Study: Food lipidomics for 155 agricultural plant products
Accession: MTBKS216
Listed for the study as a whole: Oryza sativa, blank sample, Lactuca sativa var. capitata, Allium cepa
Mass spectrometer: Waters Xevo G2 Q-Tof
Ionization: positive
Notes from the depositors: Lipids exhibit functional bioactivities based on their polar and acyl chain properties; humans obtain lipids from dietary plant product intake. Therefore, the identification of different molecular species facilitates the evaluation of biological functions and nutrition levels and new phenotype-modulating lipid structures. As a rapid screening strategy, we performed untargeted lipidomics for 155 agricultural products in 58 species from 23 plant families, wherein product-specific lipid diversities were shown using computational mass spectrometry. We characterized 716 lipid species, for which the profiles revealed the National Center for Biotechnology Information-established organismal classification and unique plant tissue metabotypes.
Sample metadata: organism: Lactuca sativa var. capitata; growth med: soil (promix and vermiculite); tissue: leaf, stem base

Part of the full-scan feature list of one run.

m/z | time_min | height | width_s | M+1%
786.5837 | 7.63 | 3.1e2 | 7 | -
890.5486 | 7.65 | 1.1e3 | 6 | -
764.6311 | 7.65 | 1.1e3 | 8 | -
409.3793 | 7.65 | 9.7e2 | 6 | -
875.7941 | 7.65 | 4.9e2 | 8 | -
536.5457 | 7.65 | 3.1e2 | 8 | -
793.7052 | 7.67 | 8.7e2 | 11 | -
889.5388 | 7.67 | 6.5e2 | 10 | -
783.5673 | 7.67 | 5.1e2 | 30 | -
543.4876 | 7.67 | 4.5e2 | 7 | -
965.7987 | 7.69 | 1.5e3 | 7 | -
942.8051 | 7.69 | 1.1e3 | 8 | -
1024.8489 | 7.69 | 1.1e3 | 8 | -
760.6043 | 7.69 | 7.5e2 | 10 | -
950.7863 | 7.69 | 7.0e2 | 5 | -
713.4998 | 7.69 | 4.5e2 | 18 | -
591.5662 | 7.69 | 4.5e2 | 8 | -
1469.0084 | 7.69 | 3.6e2 | 7 | -
1010.8444 | 7.71 | 1.4e3 | 9 | -
964.8049 | 7.71 | 1.2e3 | 7 | -
873.5698 | 7.71 | 8.3e2 | 18 | -
895.5542 | 7.71 | 6.4e2 | 11 | -
712.4880 | 7.71 | 5.8e2 | 6 | -
653.6311 | 7.71 | 4.0e2 | 7 | -
782.5632 | 7.74 | 6.7e2 | 7 | -
779.5270 | 7.74 | 5.7e2 | 5 | -
857.7183 | 7.74 | 5.3e2 | 7 | -
951.8304 | 7.74 | 3.9e2 | 7 | -
857.7626 | 7.75 | 7.6e2 | 8 | -
894.5399 | 7.75 | 6.6e2 | 13 | -
149.9273 | 7.75 | 6.0e2 | 7 | -
444.3608 | 7.75 | 5.2e2 | 10 | -
759.5648 | 7.75 | 5.1e2 | 10 | -
883.7201 | 7.75 | 3.1e2 | 10 | -
1052.8823 | 7.77 | 5.0e2 | 13 | -
846.7950 | 7.78 | 5.7e2 | 12 | -
716.5392 | 7.78 | 3.7e2 | 7 | -
1037.8934 | 7.81 | 7.4e2 | 7 | -
882.7695 | 7.81 | 7.0e2 | 10 | -
890.0654 | 7.81 | 6.6e2 | 13 | -
822.6845 | 7.81 | 5.0e2 | 8 | -
845.6148 | 7.81 | 4.5e2 | 8 | -
167.0328 | 7.81 | 3.6e2 | 18 | -
410.3863 | 7.81 | 3.3e2 | 13 | -
890.0525 | 7.82 | 1.2e3 | 11 | 37
859.5509 | 7.82 | 1.1e3 | 11 | -
930.7900 | 7.82 | 7.5e2 | 12 | -
205.1953 | 7.82 | 6.5e2 | 5 | -
707.6434 | 7.82 | 5.4e2 | 8 | -
169.1294 | 7.82 | 5.3e2 | 15 | -
177.1639 | 7.82 | 5.1e2 | 9 | -
716.5144 | 7.82 | 4.8e2 | 8 | -
891.5559 | 7.82 | 3.1e2 | 12 | -
1466.9895 | 7.82 | 2.9e2 | 10 | -
780.6742 | 7.85 | 1.1e3 | 9 | -
795.7127 | 7.85 | 8.5e2 | 13 | -
796.6931 | 7.85 | 5.0e2 | 6 | -
713.4784 | 7.85 | 4.2e2 | 9 | -
657.6218 | 7.88 | 8.9e2 | 9 | -
1038.8880 | 7.88 | 8.9e2 | 8 | -
708.6538 | 7.88 | 8.2e2 | 11 | -
899.0598 | 7.88 | 6.8e2 | 14 | -
758.5752 | 7.91 | 1.3e3 | 11 | -
1022.9313 | 7.91 | 5.9e2 | 11 | -
745.5932 | 7.91 | 5.1e2 | 11 | -
884.7684 | 7.91 | 4.9e2 | 12 | -
1023.8958 | 7.91 | 4.8e2 | 11 | -
956.8324 | 7.93 | 1.3e3 | 9 | 53
941.8053 | 7.93 | 1.1e3 | 7 | -
986.8413 | 7.93 | 8.7e2 | 11 | -
876.7178 | 7.93 | 7.3e2 | 7 | -
893.5545 | 7.93 | 5.1e2 | 9 | -
716.5205 | 7.93 | 4.6e2 | 5 | -
697.4739 | 7.93 | 4.2e2 | 12 | -
915.8174 | 7.93 | 3.3e2 | 4 | -
1137.9686 | 7.93 | 3.1e2 | 8 | -
1000.8660 | 7.95 | 7.6e2 | 6 | -
968.8066 | 7.95 | 6.1e2 | 6 | -
889.5485 | 7.95 | 5.6e2 | 15 | -
1137.9279 | 7.95 | 5.4e2 | 5 | -
926.7902 | 7.95 | 5.2e2 | 7 | -
781.5493 | 7.95 | 5.2e2 | 16 | -
900.8092 | 7.97 | 8.6e2 | 8 | -
889.5672 | 7.97 | 6.9e2 | 6 | -
984.8351 | 7.97 | 5.7e2 | 7 | 53
927.8061 | 7.97 | 4.8e2 | 6 | -
987.6381 | 7.97 | 4.7e2 | 5 | -
397.3793 | 7.97 | 4.7e2 | 6 | -
903.7212 | 7.97 | 4.0e2 | 6 | -
884.7855 | 7.97 | 3.6e2 | 4 | -
910.7834 | 7.98 | 7.3e2 | 7 | -
712.5004 | 7.98 | 7.2e2 | 7 | -
952.8144 | 7.98 | 6.8e2 | 8 | -
171.1456 | 7.98 | 3.7e2 | 9 | -
917.7028 | 7.99 | 1.2e3 | 6 | 63
831.7836 | 7.99 | 7.6e2 | 6 | -
832.7455 | 7.99 | 6.7e2 | 6 | -
970.8604 | 7.99 | 4.0e2 | 11 | -
784.5901 | 7.99 | 4.0e2 | 6 | -
950.8009 | 7.99 | 3.6e2 | 9 | 56
